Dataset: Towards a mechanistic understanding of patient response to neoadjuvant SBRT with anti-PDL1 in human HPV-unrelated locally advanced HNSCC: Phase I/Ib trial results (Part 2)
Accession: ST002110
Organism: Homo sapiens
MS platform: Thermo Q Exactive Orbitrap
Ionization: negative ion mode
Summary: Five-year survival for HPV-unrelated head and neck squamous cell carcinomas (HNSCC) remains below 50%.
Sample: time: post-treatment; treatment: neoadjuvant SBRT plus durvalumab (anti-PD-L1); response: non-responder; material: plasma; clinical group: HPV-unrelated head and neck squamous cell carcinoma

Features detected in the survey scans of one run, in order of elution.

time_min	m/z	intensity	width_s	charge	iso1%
0.45	194.923	1.6e4	26	-	-
0.45	177.077	5.6e3	12	-	-
0.45	153.913	5.0e3	5	-	-
0.45	123.038	4.6e3	10	-	-
0.45	243.909	1.5e4	22	-	-
0.45	295.889	6.9e3	19	-	-
0.45	162.954	5.2e3	6	-	-
0.45	320.886	5.2e3	11	-	-
0.45	294.892	5.1e3	7	-	-
0.45	144.044	5.0e3	6	-	-
0.45	151.014	4.9e3	4	-	-
0.45	180.899	4.8e3	3	-	-
0.45	183.102	4.8e3	5	-	-
0.45	167.833	4.2e3	6	-	-
0.45	116.042	4.1e3	5	-	-
0.46	118.926	2.2e4	7	-	-
0.47	220.960	2.1e4	23	-	-
0.48	337.900	5.3e3	3	-	-
0.49	234.975	3.2e4	24	-	-
0.49	154.050	5.9e3	6	-	-
0.49	261.914	5.8e3	14	-	-
0.49	109.014	5.7e3	11	-	-
0.49	151.025	5.0e3	6	-	-
0.49	254.926	4.5e3	10	-	-
0.50	118.927	8.0e3	6	-	-
0.50	90.922	8.0e3	20	-	-
0.50	323.884	6.9e3	17	-	-
0.50	176.970	5.6e3	16	-	-
0.50	105.029	5.6e3	8	-	-
0.50	222.884	5.3e3	7	-	-
0.50	131.035	1.1e4	6	-	-
0.51	196.905	7.5e3	18	-	-
0.51	336.902	7.1e3	19	-	-
0.51	161.947	6.6e3	20	-	-
0.51	138.889	5.7e3	13	-	-
0.51	120.923	5.7e3	6	-	-
0.51	148.938	5.5e3	19	-	-
0.52	322.970	1.2e4	2	-	-
0.52	125.023	4.6e3	3	-	-
0.53	91.029	1.5e5	2	-	-
0.54	463.922	3.6e4	2	-	-
0.55	90.932	6.9e4	18	-	-
0.55	314.927	5.0e4	2	-	-
0.55	106.927	3.3e4	2	-	-
0.55	294.993	9.0e4	2	-	-
0.55	259.007	7.5e4	2	-	-
0.55	460.948	7.3e4	2	-	-
0.55	296.938	6.8e4	2	-	-
0.55	140.964	5.6e4	2	-	-
0.55	495.883	4.2e4	2	-	-
0.56	447.958	1.8e5	2	-	-
0.56	217.016	1.4e5	2	-	-
0.56	218.015	1.4e5	2	-	-
0.56	103.930	3.7e4	2	-	-
0.56	189.931	1.8e5	3	-	-
0.56	879.938	1.4e5	4	-	-
0.56	652.976	1.2e5	3	-	-
0.56	145.941	1.0e5	3	-	-
0.56	686.910	7.3e4	2	-	-
0.56	310.954	6.5e4	2	-	-
0.56	131.961	5.6e4	2	-	-
0.56	92.928	4.4e4	2	-	-
0.57	488.869	1.2e5	2	-	-
0.57	876.933	7.7e4	2	-	-
0.57	687.910	5.6e4	2	-	-
0.57	229.453	2.1e5	2	-	-
0.57	158.959	1.9e5	4	-	-
0.57	161.936	1.1e5	2	-	-
0.57	421.997	1.1e5	2	-	-
0.57	252.946	9.8e4	3	-	-
0.57	301.973	8.5e4	1	-	-
0.57	355.892	6.9e4	2	-	-
0.58	90.008	1.5e5	4	-	-
0.58	680.896	1.4e5	3	-	-
0.58	356.992	1.0e5	2	-	-
0.58	66.008	1.0e5	2	-	-
0.58	872.922	9.7e4	2	-	-
0.58	877.932	9.3e4	2	-	-
0.59	203.500	2.1e5	3	-	-
0.59	345.904	1.8e5	2	-	-
0.59	97.958	1.7e5	2	-	-
0.59	143.950	1.3e5	2	-	-
0.59	95.506	1.1e5	3	-	-
0.60	114.932	2.1e5	2	-	-
0.60	116.948	1.9e5	5	-	-
0.60	442.873	1.9e5	2	-	-
0.60	98.963	1.8e5	2	-	-
0.60	344.906	1.8e5	3	-	-
0.60	290.992	1.6e5	3	-	-
0.60	346.902	1.2e5	3	-	-
0.60	426.962	9.7e4	3	-	-
0.60	88.953	1.3e5	4	-	-
0.60	118.943	1.2e5	3	-	-
0.61	617.012	1.3e5	1	-	-
0.61	157.987	2.1e5	1	-	-
0.61	130.964	1.2e5	5	-	-
0.62	102.055	1.1e5	1	-	-
0.63	165.040	2.0e5	2	-	-
0.64	187.876	1.6e5	2	-	-
0.64	260.998	1.2e5	3	-	-
